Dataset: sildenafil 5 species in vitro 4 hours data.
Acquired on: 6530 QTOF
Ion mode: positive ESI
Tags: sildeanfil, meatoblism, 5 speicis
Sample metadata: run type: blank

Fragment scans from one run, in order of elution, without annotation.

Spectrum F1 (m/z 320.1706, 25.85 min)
```text
100.0471:1.000
115.9579:0.358
129.8242:0.041
140.9590:0.069
141.9595:0.069
142.0780:0.121
144.9136:0.166
171.0588:0.212
221.1252:0.041
238.9741:0.058
254.8287:0.096
254.8579:0.062
276.3286:0.041
292.7922:0.049
```

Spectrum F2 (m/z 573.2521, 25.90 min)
```text
100.0433:0.016
139.0662:0.026
253.1009:0.026
271.1174:0.028
325.1121:0.017
343.1365:0.269
344.1363:0.029
379.1384:0.024
485.2020:0.049
486.2113:0.021
501.2301:0.090
502.2284:0.043
502.3261:0.033
503.2496:0.019
529.2383:0.015
573.2523:1.000
```

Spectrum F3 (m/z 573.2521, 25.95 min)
```text
154.0820:0.024
181.0437:0.015
201.1236:0.018
225.0637:0.016
253.1080:0.014
254.0954:0.007
271.1230:0.024
272.1501:0.024
290.1438:0.013
325.1225:0.014
325.1819:0.005
343.1384:0.119
344.1418:0.039
356.1663:0.009
356.2091:0.006
411.0063:0.007
413.1664:0.006
457.1998:0.010
485.2005:0.023
501.2281:0.078
502.2000:0.016
503.2442:0.019
573.2507:1.000
```

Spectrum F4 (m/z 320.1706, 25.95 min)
```text
100.0481:1.000
100.8914:0.051
106.0259:0.201
118.9136:0.131
119.0825:0.105
121.0869:0.132
134.9052:0.054
136.9331:0.351
158.8907:0.166
160.9238:0.259
161.0091:0.044
171.0597:0.317
171.0976:0.108
173.1311:0.116
196.0784:0.077
196.1276:0.120
198.9250:0.161
250.1196:0.056
301.7350:0.191
```

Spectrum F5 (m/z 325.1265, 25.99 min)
```text
103.0529:1.000
109.1008:0.412
116.1238:0.056
118.9201:0.155
123.0800:0.108
124.0009:0.056
130.9344:0.049
152.0996:0.065
155.9359:0.065
170.8641:0.437
171.0369:0.152
174.9386:0.223
175.9138:0.470
176.8869:0.385
176.9314:0.059
178.9121:0.244
191.0776:0.184
194.9410:0.095
195.1120:0.104
209.8656:0.058
217.2114:0.189
220.9187:0.441
221.0916:0.067
223.9585:0.058
232.9870:0.070
236.1416:0.389
239.8413:0.056
252.1493:0.204
262.9008:0.159
281.1943:0.130
295.8359:0.056
```

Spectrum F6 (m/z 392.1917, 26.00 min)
```text
100.0497:1.000
101.0492:0.221
101.0815:0.044
102.0724:0.136
129.8256:0.049
130.8819:0.041
136.0563:0.098
139.9299:0.222
150.0271:0.266
157.0110:0.120
173.0973:0.072
173.1272:0.088
183.7901:0.044
187.1138:0.239
194.8879:0.224
199.9323:0.193
208.1164:0.391
208.8484:0.201
214.8539:0.056
232.9095:0.236
253.8359:0.042
269.2755:0.050
274.8296:0.114
292.1454:0.085
293.2031:0.041
304.9137:0.072
307.0461:0.207
307.8496:0.056
342.1200:0.041
```

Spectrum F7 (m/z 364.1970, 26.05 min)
```text
100.0436:0.350
100.0732:0.087
101.0575:0.127
107.8918:0.042
108.0507:0.135
113.0542:0.257
121.1554:0.050
122.0404:0.050
124.0075:0.041
134.1527:0.107
144.0686:0.406
152.9050:1.000
152.9478:0.464
156.9981:0.295
160.0807:0.058
161.0898:0.373
204.8454:0.041
214.8623:0.141
215.8602:0.052
232.8740:0.806
235.1021:0.293
241.1671:0.087
241.1911:0.075
274.2118:0.291
274.2766:0.050
287.1252:0.707
287.2461:0.042
312.2242:0.042
```

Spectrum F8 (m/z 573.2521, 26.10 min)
```text
101.0567:0.030
103.0410:0.054
153.0856:0.020
160.0609:0.022
183.0613:0.031
209.0483:0.017
271.1140:0.025
289.1154:0.041
297.1606:0.017
319.1313:0.019
325.1150:0.041
326.1432:0.017
334.0055:0.014
343.1372:0.323
343.8364:0.016
344.1416:0.039
345.1374:0.022
430.2173:0.015
457.2045:0.014
485.2053:0.048
501.2306:0.202
502.2404:0.060
531.2340:0.014
573.2505:1.000
```

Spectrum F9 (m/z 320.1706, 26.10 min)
```text
100.0467:1.000
100.1176:0.134
101.0538:0.236
123.0169:0.352
125.0615:0.811
129.9528:0.083
134.9101:0.176
137.0800:0.270
140.9789:0.073
148.8205:0.062
149.1500:0.054
184.9234:0.455
186.9076:0.279
187.0759:0.052
198.1337:0.052
202.0849:0.297
202.9111:0.657
225.9179:0.052
226.9502:0.054
259.0869:0.277
290.1161:0.343
```

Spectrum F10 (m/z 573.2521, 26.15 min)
```text
187.0584:0.021
200.0956:0.017
271.1166:0.108
289.1188:0.022
310.1267:0.018
318.9222:0.018
341.7892:0.021
343.1362:0.396
343.2324:0.021
344.1426:0.080
390.1884:0.017
501.2339:0.258
502.2398:0.024
503.2568:0.021
573.2510:1.000
```

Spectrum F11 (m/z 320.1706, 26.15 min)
```text
100.0474:1.000
100.1341:0.051
125.0586:0.335
141.0656:0.111
151.9014:0.140
159.8966:0.079
168.9003:0.169
172.0843:0.059
184.8994:0.218
198.9233:0.108
199.1664:0.044
202.9077:0.165
216.8905:0.229
220.9242:0.241
223.0959:0.089
250.9725:0.242
288.1378:0.051
```

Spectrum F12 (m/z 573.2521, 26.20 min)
```text
100.0461:0.008
114.0567:0.012
116.0352:0.017
138.0218:0.057
231.1067:0.016
240.1049:0.015
252.0905:0.030
253.1009:0.037
259.1580:0.008
271.1184:0.008
276.8959:0.009
282.2535:0.117
322.9877:0.013
325.1606:0.041
326.1254:0.027
333.1297:0.013
336.9944:0.014
343.1391:0.194
344.1444:0.052
344.9461:0.008
345.1389:0.024
356.1358:0.024
378.9334:0.025
415.1765:0.011
457.1863:0.026
476.2595:0.011
485.2047:0.013
486.1919:0.017
501.2422:0.095
502.2310:0.069
555.2379:0.016
573.2512:1.000
```

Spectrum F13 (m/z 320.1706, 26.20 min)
```text
100.0467:1.000
100.0981:0.097
129.0741:0.104
129.1026:0.058
134.0934:0.584
136.9334:0.077
150.9124:0.060
155.0155:0.123
169.1171:0.070
174.1834:0.058
175.2218:0.068
184.8816:0.244
188.9057:0.386
192.0970:0.181
202.8674:0.076
226.8922:0.188
250.1357:0.057
256.8280:0.134
256.8624:0.122
292.2154:0.050
```

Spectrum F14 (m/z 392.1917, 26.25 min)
```text
100.0464:0.549
101.0200:0.175
102.0183:0.158
114.0979:0.088
118.0910:0.335
118.1246:0.115
118.8633:0.052
124.0521:0.058
124.9427:0.254
134.9844:0.202
136.0607:1.000
137.1317:0.048
141.8371:0.049
169.0957:0.314
172.0769:0.356
196.8437:0.166
228.8615:0.058
254.9789:0.428
255.8371:0.288
274.9885:0.049
292.8596:0.326
292.9041:0.049
304.8066:0.156
306.8646:0.068
313.8041:0.086
319.0074:0.058
324.8534:0.050
327.7419:0.054
366.7971:0.049
```

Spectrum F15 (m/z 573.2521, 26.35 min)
```text
161.0769:0.033
164.0326:0.031
271.1147:0.072
272.1183:0.033
282.7965:0.062
289.1161:0.042
325.1308:0.048
343.1344:0.604
344.1417:0.120
345.1362:0.092
469.2532:0.024
501.2250:0.282
502.2251:0.025
503.2424:0.040
573.2533:1.000
```

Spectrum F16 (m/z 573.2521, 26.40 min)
```text
183.0617:0.024
243.0991:0.012
271.1078:0.016
325.1275:0.012
343.1346:0.289
344.1354:0.078
367.7945:0.017
413.1637:0.019
457.1979:0.024
485.2050:0.030
501.2318:0.146
502.2411:0.040
573.2500:1.000
```

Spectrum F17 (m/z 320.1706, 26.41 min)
```text
100.0463:1.000
124.9800:0.060
176.0999:0.110
202.9062:0.199
220.9129:0.192
234.1299:0.289
236.1385:0.084
310.1216:0.270
```

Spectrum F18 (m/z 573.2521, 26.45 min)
```text
100.0452:0.025
185.0675:0.016
219.1295:0.031
253.1095:0.025
272.1187:0.046
325.1414:0.015
343.1363:0.306
344.1407:0.100
345.1400:0.051
356.1510:0.016
388.2005:0.021
430.8427:0.021
483.2037:0.030
501.2240:0.150
502.2299:0.035
503.2265:0.025
573.2496:1.000
```

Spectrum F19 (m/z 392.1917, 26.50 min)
```text
100.0462:0.578
108.0421:0.124
112.9088:0.049
117.0670:1.000
117.1197:0.076
132.9894:0.200
135.0111:0.138
136.0498:0.225
163.1737:0.047
165.7944:0.057
174.8761:0.174
193.1054:0.086
201.0932:0.170
202.9308:0.134
212.8942:0.152
216.8917:0.223
216.9343:0.111
221.0564:0.106
221.0996:0.047
254.8661:0.057
290.9138:0.057
340.2784:0.048
360.7701:0.057
385.1548:0.085
```

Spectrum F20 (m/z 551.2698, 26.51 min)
```text
100.0457:1.000
100.8759:0.096
100.8969:0.055
103.9067:0.130
111.0514:0.049
159.1098:0.217
181.9516:0.040
206.0502:0.074
221.1014:0.095
255.1523:0.126
273.0742:0.040
286.1091:0.196
293.0502:0.149
304.8634:0.041
349.1682:0.090
357.4289:0.040
373.8036:0.182
391.2061:0.063
414.6804:0.147
416.7539:0.380
433.0983:0.093
433.1415:0.040
474.8821:0.041
484.1400:0.182
518.4598:0.095
546.2552:0.042
```

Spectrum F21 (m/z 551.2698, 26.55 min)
```text
100.0466:1.000
101.9871:0.049
113.0550:0.285
115.0343:0.049
115.0779:0.057
127.0344:0.275
142.1304:0.049
150.0241:0.170
178.8389:0.043
190.8056:0.049
205.9490:0.076
223.2841:0.058
248.0981:0.279
287.6958:0.054
303.1541:0.164
305.3753:0.043
370.9088:0.073
399.0344:0.045
400.1712:0.043
420.6988:0.049
421.2618:0.058
429.1492:0.109
439.9594:0.051
485.4064:0.057
486.2401:0.057
487.8053:0.097
508.1931:0.049
```

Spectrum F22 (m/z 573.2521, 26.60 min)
```text
161.0635:0.017
182.0476:0.017
244.1498:0.013
253.1009:0.059
257.8661:0.020
271.1190:0.065
289.0992:0.015
291.1244:0.031
305.1345:0.027
334.1491:0.030
343.1346:0.320
344.1427:0.119
344.3596:0.022
345.1441:0.032
349.1503:0.028
402.2252:0.033
486.1919:0.033
501.2345:0.133
502.2378:0.068
502.5096:0.022
570.5779:0.015
573.2548:1.000
```

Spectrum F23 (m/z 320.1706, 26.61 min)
```text
100.0486:1.000
101.0470:0.233
117.9532:0.064
122.9447:0.215
125.0577:0.141
125.0994:0.054
135.0425:0.054
160.9474:0.047
171.0594:0.349
174.9570:0.136
176.0711:0.063
191.2382:0.074
199.1036:0.059
199.1388:0.040
218.0665:0.304
232.1161:0.048
233.8360:0.104
```

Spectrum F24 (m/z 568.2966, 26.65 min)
```text
100.0488:1.000
101.0469:0.152
171.0628:0.107
```

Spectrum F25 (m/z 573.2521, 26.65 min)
```text
101.0496:0.019
167.1331:0.021
239.0801:0.016
253.1007:0.027
255.1162:0.019
271.1150:0.023
343.1399:0.308
343.9230:0.014
344.1303:0.094
431.1997:0.017
484.1791:0.017
485.1933:0.014
501.2362:0.148
501.5473:0.014
502.2337:0.054
570.6035:0.015
573.2532:1.000
```

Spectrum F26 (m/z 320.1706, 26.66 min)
```text
100.0481:1.000
100.0999:0.061
110.0653:0.045
118.9894:0.159
119.0869:0.069
122.0699:0.082
122.1173:0.042
125.0582:0.144
141.0690:0.189
141.9128:0.137
156.0906:0.217
159.9069:0.058
171.0669:0.067
198.9437:0.106
200.9241:0.051
215.8646:0.094
220.9294:0.140
265.1963:0.044
284.9352:0.046
```

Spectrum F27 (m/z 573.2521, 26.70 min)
```text
127.0708:0.040
227.0888:0.028
253.0957:0.035
260.9650:0.027
271.1123:0.039
272.1202:0.015
308.7854:0.011
325.1228:0.019
332.8058:0.015
343.1353:0.204
343.9915:0.012
344.1315:0.030
345.1268:0.017
358.3848:0.010
373.0630:0.012
373.1281:0.022
388.1608:0.019
394.0595:0.019
411.7326:0.022
413.1731:0.020
413.2286:0.008
422.8211:0.009
429.2020:0.046
457.2053:0.044
486.2170:0.013
501.2371:0.171
501.4899:0.010
502.2261:0.045
503.2365:0.031
513.1801:0.012
570.0399:0.009
573.2516:1.000
```

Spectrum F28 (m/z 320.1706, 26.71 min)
```text
100.0478:1.000
100.1157:0.046
101.9872:0.071
125.0599:0.163
138.9639:0.130
139.0038:0.150
150.1435:0.040
151.0523:0.093
151.9020:0.065
157.9907:0.049
171.0624:0.142
171.0953:0.049
175.0966:0.047
180.8659:0.075
184.9310:0.246
202.9126:0.250
202.9821:0.045
217.0774:0.063
254.0097:0.041
280.8672:0.046
```

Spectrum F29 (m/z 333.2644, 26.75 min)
```text
105.0685:0.679
107.0478:0.286
107.0866:0.437
108.9549:0.044
109.0578:0.087
109.1022:1.000
111.0784:0.255
111.1142:0.127
117.0744:0.069
119.0827:0.263
121.0991:0.321
121.9886:0.050
122.0752:0.047
124.0370:0.047
124.1179:0.146
124.1573:0.044
131.0871:0.073
132.0929:0.105
133.1003:0.530
135.0395:0.100
135.1164:0.209
147.0771:0.173
149.0233:0.046
150.1295:0.248
150.1824:0.161
151.0168:0.105
165.0894:0.154
183.9254:0.046
191.1031:0.176
201.1263:0.050
215.8641:0.135
282.8731:0.128
```

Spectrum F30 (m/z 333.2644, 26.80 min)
```text
105.0701:1.000
107.0865:0.746
109.1040:0.922
110.9446:0.042
111.0814:0.211
113.1208:0.041
115.0493:0.163
115.1323:0.070
117.0659:0.102
119.0838:0.649
121.1016:0.610
121.1498:0.049
123.1135:0.308
125.0995:0.094
129.0701:0.132
131.0889:0.462
133.0942:0.064
135.1123:0.512
136.9213:0.063
139.1042:0.046
145.1006:0.398
148.1026:0.041
149.0967:0.085
150.9069:0.072
160.1178:0.124
160.9996:0.179
194.8623:0.042
196.9680:0.070
211.1144:0.134
212.8488:0.083
214.8541:0.065
302.2600:0.041
```

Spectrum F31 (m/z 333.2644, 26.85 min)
```text
103.0519:0.202
105.0702:0.756
106.0722:0.112
107.0854:1.000
107.1418:0.086
108.0892:0.147
109.0666:0.108
109.1027:0.855
110.0186:0.088
111.0781:0.118
115.0555:0.042
116.0555:0.093
116.0763:0.052
117.0581:0.084
118.0735:0.084
119.0830:0.562
120.0877:0.211
121.1002:0.354
123.1168:0.216
130.0767:0.173
131.0854:0.463
133.1069:0.160
135.1207:0.118
144.9203:0.065
159.1094:0.057
173.1267:0.071
198.9324:0.293
198.9879:0.052
203.0888:0.064
227.8593:0.069
268.1715:0.074
297.0988:0.052
```

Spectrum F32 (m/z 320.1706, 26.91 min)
```text
100.0429:0.045
105.0756:0.207
125.0577:1.000
125.1187:0.044
129.9041:0.046
152.8985:0.188
153.0220:0.177
159.8904:0.051
160.0804:0.213
160.9024:0.109
176.8604:0.131
179.0831:0.081
186.9198:0.108
202.9005:0.094
214.8676:0.146
236.9125:0.128
```

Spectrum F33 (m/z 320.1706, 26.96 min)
```text
100.0463:1.000
100.0961:0.063
105.0728:0.111
106.0701:0.185
115.0557:0.304
119.0310:0.115
123.0133:0.076
124.9468:0.180
126.0848:0.110
133.0983:0.246
140.9535:0.146
140.9818:0.124
141.1564:0.045
144.0907:0.072
152.9094:0.197
162.9053:0.158
169.0619:0.100
178.9459:0.086
182.0217:0.160
191.9364:0.106
192.8997:0.085
197.8503:0.136
202.9076:0.616
269.8056:0.185
276.0699:0.191
```

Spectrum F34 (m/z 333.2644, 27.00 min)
```text
103.0575:0.043
104.0549:0.043
105.0683:0.943
107.0506:0.330
107.0850:0.994
108.0905:0.141
109.1016:1.000
111.0796:0.200
117.0709:0.214
119.0873:0.343
120.0921:0.046
121.1005:0.997
122.1005:0.085
123.0779:0.097
123.1163:0.258
125.0954:0.061
130.0731:0.077
131.0873:0.118
133.1027:0.299
134.1052:0.121
134.8966:0.048
135.1192:0.225
136.1287:0.055
137.0904:0.059
137.1332:0.053
142.0710:0.045
145.1017:0.187
146.0994:0.069
147.1195:0.257
148.1190:0.073
153.1286:0.061
159.1199:0.042
163.1154:0.065
220.0934:0.045
307.1815:0.049
```

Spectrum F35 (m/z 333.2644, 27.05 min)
```text
101.0322:0.063
105.0700:1.000
106.0771:0.074
107.0505:0.081
107.0855:0.800
108.0847:0.137
109.0994:0.911
111.1127:0.102
117.0673:0.252
118.0715:0.204
119.0879:0.301
120.0911:0.044
121.0998:0.418
122.1027:0.103
123.0793:0.124
123.1145:0.150
130.0801:0.044
131.0847:0.209
133.0989:0.534
134.1104:0.048
134.9239:0.045
135.1154:0.196
139.0702:0.058
145.1012:0.154
146.1078:0.068
147.1175:0.107
157.1057:0.076
159.1174:0.158
161.1363:0.190
163.1083:0.052
164.1557:0.072
173.1399:0.051
```

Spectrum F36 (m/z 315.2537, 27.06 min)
```text
102.0492:0.415
105.0696:0.233
107.0883:1.000
109.1043:0.576
113.0985:0.410
114.9910:0.200
118.0426:0.161
121.1015:0.289
122.1119:0.065
123.0754:0.064
125.0885:0.164
125.1274:0.082
135.1084:0.102
136.1050:0.300
140.9114:0.070
144.9131:0.395
144.9802:0.054
145.0566:0.083
147.1184:0.291
158.1209:0.288
162.9047:0.413
173.0968:0.190
178.0755:0.250
198.0916:0.272
214.8204:0.091
245.7459:0.062
273.0554:0.051
296.0033:0.052
```

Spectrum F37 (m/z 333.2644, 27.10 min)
```text
105.0697:0.493
107.0846:0.532
108.0943:0.068
109.0598:0.086
109.1007:1.000
110.1039:0.065
117.0705:0.156
119.0837:0.143
121.1002:0.416
122.1038:0.062
123.0798:0.073
123.1155:0.113
124.0533:0.053
131.0904:0.089
133.1027:0.206
134.8943:0.043
135.1145:0.237
136.9318:0.047
137.1322:0.049
145.1043:0.149
147.1177:0.079
150.1042:0.085
153.1278:0.062
159.1143:0.092
161.1284:0.060
163.1109:0.074
163.9816:0.060
173.1257:0.115
175.1429:0.050
214.8568:0.048
226.9851:0.072
```

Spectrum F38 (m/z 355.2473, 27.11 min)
```text
105.0651:0.376
117.0578:0.713
121.0840:0.637
123.0785:0.375
130.0778:0.532
132.0523:0.184
137.0541:0.315
139.0400:0.381
140.9556:0.179
143.0268:0.396
144.0856:0.221
158.0516:0.657
163.0900:0.595
165.0776:0.465
167.0613:1.000
177.0470:0.164
177.0735:0.279
181.0771:0.647
189.0526:0.437
198.0730:0.368
209.0991:0.201
211.0768:0.203
211.1044:0.234
224.0879:0.291
225.1058:0.495
233.1069:0.347
235.1143:0.296
263.1640:0.322
290.2069:0.508
299.1554:0.203
301.2098:0.503
302.1909:0.173
303.2021:0.610
319.2136:0.542
319.2492:0.265
320.2142:0.494
```

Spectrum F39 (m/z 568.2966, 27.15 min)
```text
100.0479:1.000
101.0523:0.141
117.0544:0.130
```

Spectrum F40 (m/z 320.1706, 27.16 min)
```text
100.0471:0.326
101.0572:1.000
125.0630:0.188
128.9189:0.043
131.1184:0.049
143.0324:0.042
145.0864:0.117
156.0518:0.049
157.1468:0.051
158.9435:0.126
159.0322:0.041
170.0606:0.049
180.9645:0.049
184.9021:0.156
202.9051:0.169
213.9992:0.064
230.1165:0.127
286.9031:0.097
```
